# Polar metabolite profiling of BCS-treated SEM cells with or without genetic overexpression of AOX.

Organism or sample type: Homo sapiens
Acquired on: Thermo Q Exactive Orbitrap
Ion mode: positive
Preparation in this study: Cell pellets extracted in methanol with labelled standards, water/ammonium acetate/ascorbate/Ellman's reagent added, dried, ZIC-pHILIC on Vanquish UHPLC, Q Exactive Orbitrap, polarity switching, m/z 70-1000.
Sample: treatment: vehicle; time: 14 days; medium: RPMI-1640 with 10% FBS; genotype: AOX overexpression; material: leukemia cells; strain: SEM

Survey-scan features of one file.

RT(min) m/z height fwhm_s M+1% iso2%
2.07 508.374 3.3e5 9 - -
2.07 312.237 3.1e5 6 - -
2.07 464.281 3.0e5 7 - -
2.07 397.304 2.5e5 6 - -
2.07 517.329 2.4e5 9 - -
2.07 169.086 2.4e5 12 - -
2.07 285.093 2.4e5 13 - -
2.07 500.303 1.9e5 7 - -
2.07 171.101 1.8e5 6 - -
2.07 223.169 1.7e5 9 - -
2.07 139.075 1.6e5 19 - -
2.07 221.138 1.6e5 10 - -
2.10 114.037 4.9e5 6 - -
2.10 393.157 4.1e5 6 - -
2.10 123.080 3.9e5 21 - -
2.10 510.390 3.8e5 9 - -
2.10 241.169 3.2e5 9 - -
2.10 233.078 2.7e5 6 - -
2.10 288.216 2.4e5 7 - -
2.10 946.708 2.2e5 24 74 -
2.10 220.132 2.1e5 7 - -
2.10 210.148 1.8e5 15 - -
2.10 838.550 1.5e5 12 - -
2.10 228.122 1.4e5 7 - -
2.12 473.081 4.7e5 13 - -
2.12 482.359 3.0e5 10 - -
2.12 608.383 2.4e5 6 - -
2.12 274.201 2.3e5 9 - -
2.15 281.195 4.8e5 7 - -
2.15 191.127 3.9e5 7 - -
2.15 186.148 2.6e5 9 - -
2.15 199.169 2.6e5 21 - -
2.15 257.222 2.3e5 7 - -
2.15 286.200 2.1e5 10 - -
2.15 115.075 2.1e5 16 - -
2.15 214.143 2.1e5 7 - -
2.15 223.117 2.0e5 6 - -
2.15 494.323 1.8e5 9 - -
2.15 680.472 1.5e5 112 - -
2.17 812.693 3.0e5 19 - -
2.17 183.101 3.0e5 13 - -
2.17 150.127 2.1e5 69 - -
2.17 136.112 2.1e5 75 - -
2.17 413.020 1.8e5 6 - -
2.17 230.138 1.2e5 16 - -
2.20 974.740 4.8e5 22 56 -
2.20 124.112 3.8e5 7 - -
2.20 294.154 3.8e5 6 - -
2.20 138.127 3.6e5 7 - -
2.20 650.640 3.1e5 42 - -
2.20 345.284 2.9e5 6 - -
2.20 173.132 2.9e5 7 - -
2.20 227.177 2.8e5 6 - -
2.20 202.180 2.5e5 15 - -
2.20 299.195 2.3e5 6 - -
2.20 149.117 2.0e5 9 - -
2.20 300.288 2.0e5 12 - -
2.20 174.112 1.8e5 6 - -
2.20 83.085 1.6e5 9 - -
2.20 395.993 1.6e5 7 - -
2.20 898.716 1.2e5 13 - -
2.20 86.060 1.2e5 97 - -
2.20 131.085 1.0e5 6 - -
2.22 274.273 5.0e5 13 - -
2.22 432.308 3.5e5 9 - -
2.22 277.127 2.9e5 6 - -
2.22 414.298 2.7e5 7 - -
2.22 247.087 2.6e5 9 - -
2.22 179.091 2.6e5 6 - -
2.22 238.044 2.5e5 7 - -
2.22 331.258 2.1e5 7 - -
2.22 191.143 2.1e5 16 - -
2.22 346.155 1.9e5 7 - -
2.22 245.187 1.8e5 10 - -
2.22 147.091 1.2e5 68 - -
2.25 343.293 4.5e5 9 - -
2.25 223.153 4.0e5 7 - -
2.25 450.319 2.9e5 9 - -
2.25 164.074 2.7e5 6 - -
2.25 517.120 1.8e5 7 - -
2.25 267.180 1.7e5 7 - -
2.25 185.128 1.7e5 106 - -
2.25 499.098 1.3e5 6 - -
2.25 632.628 1.3e5 16 - -
2.25 187.082 1.2e5 6 - -
2.25 249.184 1.0e5 18 - -
2.25 171.101 9.7e4 15 - -
2.25 81.069 9.5e4 6 - -
2.25 282.278 8.7e4 7 - -
2.27 273.217 2.7e5 6 - -
2.27 229.190 2.0e5 7 - -
2.27 158.096 1.4e5 6 - -
2.27 144.138 1.4e5 100 - -
2.27 128.070 1.1e5 21 - -
2.27 976.747 1.0e5 21 - -
2.30 516.007 5.5e5 7 - -
2.30 275.232 3.9e5 6 - -
2.30 451.061 3.2e5 7 - -
2.30 288.227 2.9e5 7 - -
2.30 165.112 2.7e5 7 - -
2.30 149.132 2.2e5 6 - -
2.30 327.200 1.9e5 6 - -
2.30 253.164 1.5e5 12 - -
2.30 219.112 1.4e5 7 - -
2.30 313.174 1.0e5 93 - -
2.30 159.112 9.4e4 17 - -
2.30 395.397 8.9e4 9 - -
2.30 758.596 8.2e4 17 - -
2.32 260.185 5.3e5 13 - -
2.32 233.124 5.3e5 6 - -
2.32 313.966 3.9e5 6 - -
2.32 265.164 3.6e5 4 - -
2.32 179.127 3.4e5 7 - -
2.32 219.056 2.6e5 6 - -
2.32 357.236 2.6e5 7 - -
2.32 227.211 2.1e5 9 - -
2.32 156.138 2.0e5 19 - -
2.32 155.117 1.8e5 6 - -
2.32 213.148 1.7e5 13 - -
2.32 651.643 1.6e5 29 - -
2.32 200.128 1.5e5 15 - -
2.32 202.086 1.3e5 6 - -
2.32 202.118 1.2e5 6 - -
2.32 260.148 1.2e5 9 - -
2.32 168.102 1.2e5 12 - -
2.32 154.122 1.1e5 21 - -
2.32 298.163 1.1e5 9 - -
2.32 151.075 1.0e5 7 - -
2.32 274.164 1.0e5 9 - -
2.32 140.107 8.5e4 15 - -
2.32 649.627 8.1e4 9 - -
2.32 207.123 8.0e4 83 - -
2.34 242.174 5.2e5 7 - -
2.34 196.096 5.2e5 7 - -
2.34 170.154 5.1e5 9 - -
2.34 367.003 4.3e5 4 - -
2.34 174.148 3.9e5 7 - -
2.34 262.150 3.6e5 6 - -
2.34 251.148 3.1e5 8 - -
2.34 310.247 2.8e5 6 - -
2.34 238.082 2.6e5 6 - -
2.34 135.116 2.6e5 12 - -
2.34 156.080 2.5e5 10 - -
2.34 186.112 2.4e5 12 - -
2.34 246.169 2.3e5 6 - -
2.34 316.221 2.3e5 6 - -
2.34 226.143 2.3e5 4 - -
2.34 209.138 1.9e5 12 - -
2.34 194.117 1.9e5 99 - -
2.34 158.117 1.7e5 21 - -
2.34 152.107 1.7e5 17 - -
2.34 153.127 1.6e5 4 - -
2.34 185.117 1.5e5 9 - -
2.34 136.075 1.4e5 18 - -
2.34 160.133 1.3e5 21 - -
2.34 213.159 1.2e5 108 - -
2.34 156.102 1.2e5 41 - -
2.34 227.127 1.2e5 7 - -
2.34 166.086 1.1e5 71 - -
2.34 137.059 9.6e4 8 - -
2.34 228.122 7.3e4 81 - -
2.37 133.086 5.3e5 12 - -
2.37 470.066 4.2e5 8 - -
2.37 184.133 3.5e5 11 - -
2.37 177.112 3.2e5 15 - -
2.37 284.132 1.6e5 6 - -
2.37 244.154 1.6e5 18 - -
2.37 437.045 1.3e5 6 - -
2.37 169.086 1.1e5 44 - -
2.39 212.149 5.2e5 14 - -
2.39 183.112 2.6e5 12 - -
2.39 128.143 1.6e5 115 - -
2.39 231.170 1.3e5 17 - -
2.39 159.185 1.0e5 87 - -
2.42 154.044 1.2e5 87 - -
2.42 107.070 6.2e4 56 - -
2.45 250.987 4.0e5 85 - -
2.45 234.076 2.7e5 60 - -
2.45 725.551 9.8e4 23 - -
2.45 146.165 7.1e4 48 - -
2.45 290.093 6.9e4 12 - -
2.45 844.668 6.3e4 27 - -
2.47 647.454 1.3e5 160 - -
2.47 142.086 1.1e5 82 - -
2.47 119.089 9.5e4 88 - -
2.47 250.050 7.6e4 51 - -
2.47 123.040 7.3e4 59 - -
2.47 900.733 4.8e4 18 - -
2.47 75.055 4.3e4 27 - -
2.50 139.123 1.9e5 42 - -
2.50 227.175 8.1e4 21 - -
2.50 826.565 6.4e4 15 - -
2.50 758.213 6.1e4 6 - -
2.50 531.407 6.0e4 76 - -
2.50 141.066 5.2e4 11 - -
2.52 167.081 3.4e5 17 - -
2.52 139.086 1.0e5 21 - -
2.52 360.361 7.9e4 35 - -
2.52 160.075 7.3e4 9 - -
2.52 883.727 6.7e4 23 - -
